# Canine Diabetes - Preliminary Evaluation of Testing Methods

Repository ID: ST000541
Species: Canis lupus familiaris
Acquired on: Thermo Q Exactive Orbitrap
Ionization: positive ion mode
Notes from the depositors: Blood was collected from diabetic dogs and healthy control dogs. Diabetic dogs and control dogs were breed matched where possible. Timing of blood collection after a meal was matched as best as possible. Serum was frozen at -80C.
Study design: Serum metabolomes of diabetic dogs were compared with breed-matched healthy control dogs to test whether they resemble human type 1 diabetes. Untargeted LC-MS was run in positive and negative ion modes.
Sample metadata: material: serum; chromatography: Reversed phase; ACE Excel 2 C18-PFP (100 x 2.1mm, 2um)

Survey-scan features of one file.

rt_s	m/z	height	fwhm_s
451	229.1177	5.9e6	2
451	218.0806	2.0e6	2
451	197.1280	1.9e6	2
452	344.2270	1.8e6	2
454	174.0546	1.7e7	3
454	81.5204	7.3e6	14
454	171.0988	2.4e6	9
454	146.0598	2.0e6	2
455	149.1170	1.7e6	9
456	229.1177	8.7e6	2
457	167.0125	5.8e6	221
458	208.1151	7.9e7	2
458	191.0890	1.8e7	2
458	412.2052	1.8e6	1
458	118.0648	1.8e6	2
458	289.0491	1.5e6	2
458	205.0968	8.8e8	2
458	188.0703	2.2e8	2
458	227.0784	1.0e7	3
458	409.1860	9.7e6	2
458	130.0645	4.9e6	2
458	146.0598	4.3e6	2
458	117.0562	2.0e6	2
458	144.0806	1.7e6	2
458	83.0603	1.5e7	3
458	159.0914	5.7e6	2
458	118.0861	3.7e6	4
458	132.0806	3.1e6	2
458	160.0755	1.6e6	2
459	111.0390	9.4e6	4
459	81.5204	6.3e6	2
460	140.0679	1.7e6	7
460	81.5204	6.9e6	1
461	190.0494	1.7e7	2
462	225.1227	9.7e6	2
462	261.1226	1.9e6	2
467	138.0911	1.8e6	3
473	198.1060	2.0e7	2
475	208.0599	1.8e6	2
478	305.0947	1.5e6	2
479	263.1020	4.1e6	2
483	174.1121	2.4e6	2
486	220.1153	5.8e6	2
486	217.0968	5.5e7	2
486	144.0805	4.6e6	2
487	246.1694	5.3e6	2
494	174.1121	1.8e7	2
494	147.5596	3.5e6	2
494	128.1068	2.8e6	2
494	132.1017	2.2e6	2
494	156.1017	2.2e6	2
494	234.1310	1.5e6	2
496	194.0808	7.9e6	2
496	157.5440	1.8e6	2
504	194.1148	1.5e6	10
505	169.0757	1.5e6	2
507	192.0651	2.3e6	2
507	206.0841	1.4e7	2
507	163.5456	4.0e6	2
510	270.0787	6.4e6	3
510	174.0910	1.8e6	2
511	134.0446	1.4e7	2
511	149.5207	5.8e6	2
511	178.0342	2.8e6	2
516	251.1020	1.4e6	2
517	138.0548	1.8e6	2
517	120.0443	1.4e6	2
521	212.1177	3.0e6	2
521	167.0828	1.1e7	2
526	163.1325	1.6e7	3
526	185.1144	1.2e7	3
526	107.0702	1.9e6	3
526	180.1590	1.9e6	3
526	208.0964	1.9e6	2
532	233.0915	3.7e6	2
535	239.0884	1.7e6	3
535	89.5067	1.4e6	3
544	178.0859	4.0e7	2
544	132.0806	1.2e7	2
544	89.5067	1.5e6	2
552	247.1071	2.1e6	2
552	352.1647	4.6e6	2
553	155.0595	1.8e6	2
554	206.0807	3.8e6	2
554	163.5439	1.8e6	2
559	171.1488	2.9e6	2
560	89.5067	1.5e6	5
560	213.1092	3.5e6	3
561	191.1274	3.3e6	3
561	220.0997	2.9e6	2
568	89.5066	1.5e6	1
575	200.0702	1.5e6	2
579	89.5067	1.5e6	3
581	89.5067	1.4e6	3
584	104.0301	1.6e6	141
587	89.5067	1.5e6	2
590	89.5066	1.6e6	4
591	176.0702	5.0e6	2
595	227.1272	3.9e6	2
600	151.5440	1.4e6	3
600	226.0704	1.0e7	2
600	173.5389	1.0e7	3
600	136.0755	5.7e6	2
600	180.0654	3.4e6	2
600	153.0256	2.5e6	3
600	162.0309	1.6e6	2
600	182.0808	9.1e7	2
600	165.0544	7.1e6	2
600	533.3246	4.2e6	3
600	480.2770	1.9e6	3
601	83.0604	1.4e7	3
601	111.0390	8.2e6	12
601	516.2981	5.6e6	3
601	498.2875	4.3e6	3
606	195.1375	2.2e6	2
609	89.5066	1.4e6	6
609	102.0338	6.4e7	282
609	81.5204	1.0e7	84
609	94.0451	1.8e6	295
609	102.5352	5.5e6	142
610	209.1167	1.4e6	2
614	89.5066	1.4e6	5
620	188.0702	2.1e6	2
620	335.2207	1.8e6	2
620	353.2313	1.8e6	2
633	244.1901	3.8e6	2
633	190.0858	5.9e6	2
635	427.2656	1.6e6	2
650	500.3032	2.4e6	4
653	130.0861	1.6e7	2
653	132.1017	9.4e6	2
653	176.0914	6.7e6	2
653	147.0676	2.4e6	2
653	126.5545	2.2e6	3
655	122.5470	8.9e6	169
656	140.0679	1.9e6	13
657	331.2469	3.9e6	2
657	295.2260	1.6e6	2
657	512.3339	1.7e6	2
657	226.1270	1.4e6	2
660	512.3339	1.5e6	2
664	331.2469	6.1e6	2
664	353.2290	1.5e6	2
664	226.1270	1.4e6	2
668	163.1114	5.1e6	2
678	250.1770	8.1e6	15
679	228.1952	1.0e7	15
680	229.1986	1.5e6	15
685	166.0859	6.8e7	2
685	120.0806	9.9e6	2
685	165.5416	7.7e6	2
685	210.0755	5.4e6	2
685	164.0704	2.3e6	2
685	145.0282	2.3e6	2
686	279.0926	2.9e6	2
687	249.0863	2.9e7	2
687	205.0968	2.3e7	2
687	188.0702	6.9e6	2
687	185.0468	3.1e6	2
687	305.1487	2.8e6	2
687	164.5337	1.8e6	2
691	279.1583	2.3e6	2
691	81.5204	7.6e6	15
696	306.2630	8.2e6	2
699	331.2469	4.4e6	4
703	81.5204	6.5e6	69
723	274.2733	5.9e6	2
730	311.1844	1.8e6	2
752	393.2849	1.0e7	3
752	376.2582	6.6e6	2
752	421.3162	1.6e6	3
752	398.2403	6.1e6	3
755	732.4670	1.5e6	2
760	542.3231	1.8e6	2
766	295.1895	6.0e6	2
768	494.3231	2.8e6	3
769	263.1998	3.8e6	2
771	89.5066	1.4e6	4
774	110.0202	1.2e7	189
775	89.5066	1.4e6	1
777	299.2573	1.8e6	2
777	140.0679	1.5e6	29
778	520.3389	6.7e6	3
779	544.3387	3.2e6	3
780	89.5066	1.5e6	2
782	478.2920	3.9e6	2
782	502.2918	1.4e6	2
786	568.3385	1.8e6	2
787	544.3385	1.4e7	2
787	520.3389	4.3e7	3
787	111.0385	3.6e6	5
787	287.6326	1.6e6	3
787	279.6463	3.8e6	3
787	289.6303	1.5e6	3
788	288.6326	3.8e6	3
788	542.3207	2.0e6	4
788	81.5204	1.8e6	1
790	81.5204	2.4e6	2
791	183.0801	2.5e6	3
791	81.5204	2.6e6	22
